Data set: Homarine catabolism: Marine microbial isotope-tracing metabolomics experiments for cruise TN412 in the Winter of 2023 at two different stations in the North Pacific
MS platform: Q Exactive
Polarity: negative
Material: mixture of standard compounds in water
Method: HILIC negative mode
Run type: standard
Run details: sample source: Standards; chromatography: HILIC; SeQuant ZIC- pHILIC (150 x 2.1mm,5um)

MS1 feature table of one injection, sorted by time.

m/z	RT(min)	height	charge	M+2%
111.936	21.48	5.4e4	-	-
115.003	21.48	2.9e4	-	-
114.935	21.48	2.8e4	-	-
99.008	21.50	4.9e4	-	-
61.036	21.53	1.0e5	-	-
216.924	21.53	6.8e4	-	-
82.960	21.54	4.6e4	-	-
268.933	21.54	4.3e4	-	-
186.933	21.56	1.4e5	-	-
68.013	21.56	1.2e5	-	-
95.024	21.56	6.7e4	-	-
145.051	21.56	5.9e4	-	-
249.970	21.56	3.6e4	-	-
91.029	21.57	1.4e5	-	-
92.024	21.57	1.1e5	-	-
177.935	21.57	5.0e4	-	-
211.278	21.57	3.9e4	-	-
132.056	21.59	1.1e5	-	-
294.912	21.59	4.8e4	-	-
283.629	21.59	4.6e4	-	-
226.895	21.59	3.6e4	-	-
238.892	21.59	3.6e4	-	-
196.928	21.62	6.2e4	-	-
237.124	21.62	4.2e4	-	-
226.918	21.64	6.1e4	-	-
272.942	21.64	5.3e4	-	-
141.001	21.68	1.1e5	-	-
107.035	21.70	1.6e5	-	-
136.051	21.70	1.0e5	-	-
145.051	21.70	8.9e4	-	-
134.035	21.70	5.9e4	-	-
246.914	21.70	4.6e4	-	-
71.013	21.71	6.0e4	-	-
214.951	21.71	5.9e4	-	-
200.911	21.71	5.7e4	-	-
61.004	21.73	7.1e4	-	-
82.029	21.73	4.8e4	-	-
122.967	21.73	4.1e4	-	-
284.268	21.73	3.4e4	-	-
109.941	21.74	1.3e5	-	-
196.940	21.74	5.4e4	-	-
143.071	21.76	5.3e4	-	-
163.062	21.76	3.8e4	-	-
224.930	21.76	3.0e4	-	-
82.960	21.78	4.2e4	-	-
232.950	21.79	1.8e5	-	-
102.027	21.79	3.8e4	-	-
207.925	21.81	7.0e4	-	-
177.942	21.81	4.2e4	-	-
122.987	21.81	3.2e4	-	-
177.936	21.82	4.0e4	-	-
123.929	21.84	2.6e4	-	-
93.000	21.85	4.1e4	-	-
148.025	21.85	3.8e4	-	-
157.011	21.87	4.7e4	-	-
283.629	21.87	4.1e4	-	-
61.027	21.89	7.5e4	-	-
148.112	21.89	4.3e4	-	-
266.929	21.89	3.7e4	-	-
99.008	21.89	3.4e4	-	-
157.086	21.92	5.4e4	-	-
146.024	21.92	4.2e4	-	-
175.950	21.93	4.3e4	-	-
237.124	21.93	4.1e4	-	-
213.074	21.95	1.9e5	-	-
190.943	21.95	5.6e4	-	-
238.892	21.95	3.2e4	-	-
61.002	21.96	1.7e5	-	-
61.007	21.96	4.2e4	-	-
61.017	21.98	1.8e5	-	-
61.005	21.98	5.7e4	-	-
214.938	21.98	3.6e4	-	-
93.000	21.98	2.9e4	-	-
80.011	22.00	2.6e4	-	-
114.935	22.01	3.3e4	-	-
196.928	22.03	4.6e4	-	-
81.045	22.03	4.3e4	-	-
148.051	22.03	3.5e4	-	-
82.029	22.04	5.5e4	-	-
61.017	22.06	1.3e5	-	-
115.003	22.06	3.4e4	-	-
123.928	22.07	2.8e4	-	-
78.918	22.07	2.2e4	-	-
212.017	22.09	4.7e4	-	-
148.025	22.09	3.6e4	-	-
61.027	22.11	7.3e4	-	-
157.011	22.11	5.4e4	-	-
284.268	22.11	4.9e4	-	-
177.942	22.11	3.4e4	-	-
294.924	22.11	2.6e4	-	-
151.039	22.12	4.1e4	-	-
82.960	22.12	4.0e4	-	-
214.081	22.14	1.4e5	-	-
114.935	22.14	2.7e4	-	-
283.630	22.15	4.0e4	-	-
113.023	22.15	3.9e4	-	-
127.039	22.15	3.4e4	-	-
140.965	22.15	2.8e4	-	-
96.008	22.17	3.4e4	-	-
178.975	22.18	3.6e4	-	-
171.102	22.20	4.4e4	-	-
87.019	22.20	3.8e4	-	-
226.918	22.20	2.6e4	-	-
199.170	22.23	5.8e4	-	-
138.941	22.23	3.4e4	-	-
146.024	22.25	3.6e4	-	-
196.941	22.26	5.0e4	-	-
162.959	22.26	3.4e4	-	-
72.008	22.26	3.3e4	-	-
237.124	22.28	4.0e4	-	-
177.935	22.29	4.1e4	-	-
102.027	22.29	3.9e4	-	-
211.279	22.29	3.9e4	-	-
194.952	22.31	1.6e5	-	-
122.035	22.31	9.3e4	-	-
284.268	22.31	4.6e4	-	-
294.912	22.31	4.3e4	-	-
93.008	22.31	4.2e4	-	-
328.925	22.31	4.1e4	-	-
132.056	22.32	1.5e5	-	-
238.891	22.34	2.9e4	-	-
117.018	22.36	9.6e4	-	-
227.921	22.37	3.8e4	-	-
214.951	22.39	4.0e4	-	-
212.876	22.39	3.8e4	-	-
131.035	22.39	3.4e4	-	-
94.029	22.40	2.9e4	-	-
99.008	22.42	2.8e4	-	-
113.023	22.42	2.7e4	-	-
148.025	22.43	3.9e4	-	-
90.009	22.45	3.3e4	-	-
194.923	22.45	3.2e4	-	-
99.925	22.45	2.9e4	-	-
61.027	22.47	8.9e4	-	-
95.979	22.47	4.0e4	-	-
114.935	22.47	2.8e4	-	-
252.955	22.50	4.6e4	-	-
80.011	22.50	3.0e4	-	-
96.008	22.50	2.8e4	-	-
61.002	22.53	1.9e5	-	-
354.904	22.56	3.3e4	-	-
172.007	22.56	2.7e4	-	-
175.950	22.57	4.8e4	-	-
254.932	22.59	1.4e5	-	-
72.008	22.59	3.6e4	-	-
91.039	22.59	2.9e4	-	-
123.901	22.59	2.4e4	-	-
82.960	22.62	4.6e4	-	-
169.098	22.62	4.0e4	-	-
178.975	22.62	2.7e4	-	-
238.892	22.64	4.3e4	-	-
237.124	22.64	3.9e4	-	-
288.907	22.65	4.3e4	-	-
257.912	22.65	3.1e4	-	-
234.945	22.68	3.5e4	-	-
107.049	22.68	3.3e4	-	-
111.936	22.70	4.8e4	-	-
249.150	22.70	2.7e4	-	-
61.017	22.72	1.6e5	-	-
157.011	22.72	4.2e4	-	-
87.019	22.72	3.0e4	-	-
122.035	22.73	7.3e4	-	-
220.944	22.73	3.7e4	-	-
113.023	22.73	3.6e4	-	-
100.003	22.73	2.6e4	-	-
214.081	22.75	1.7e5	-	-
314.923	22.75	4.0e4	-	-
74.993	22.76	1.2e5	-	-
61.004	22.76	6.9e4	-	-
173.945	22.76	3.6e4	-	-
226.918	22.79	5.1e4	-	-
156.908	22.81	1.7e5	-	-
122.035	22.81	1.5e5	-	-
107.024	22.81	9.8e4	-	-
189.078	22.81	6.4e4	-	-
157.051	22.81	6.4e4	-	-
147.067	22.81	3.8e4	-	-
187.062	22.81	3.7e4	-	-
138.066	22.83	5.1e4	-	-
61.002	22.84	1.3e5	-	-
166.951	22.84	8.1e4	-	-
61.027	22.86	8.9e4	-	-
160.909	22.86	6.4e4	-	-
212.876	22.86	3.8e4	-	-
211.278	22.86	3.6e4	-	-
93.000	22.86	3.2e4	-	-
112.039	22.86	3.1e4	-	-
76.981	22.87	6.5e4	-	-
139.050	22.87	5.6e4	-	-
110.043	22.87	4.2e4	-	-
146.035	22.87	3.8e4	-	-
158.908	22.89	6.5e4	-	-
237.915	22.89	5.3e4	-	-
122.987	22.89	4.7e4	-	-
186.941	22.89	4.6e4	-	-
99.925	22.89	4.1e4	-	-
146.024	22.89	3.8e4	-	-
166.944	22.90	9.4e4	-	-
236.921	22.90	5.3e4	-	-
157.909	22.90	4.9e4	-	-
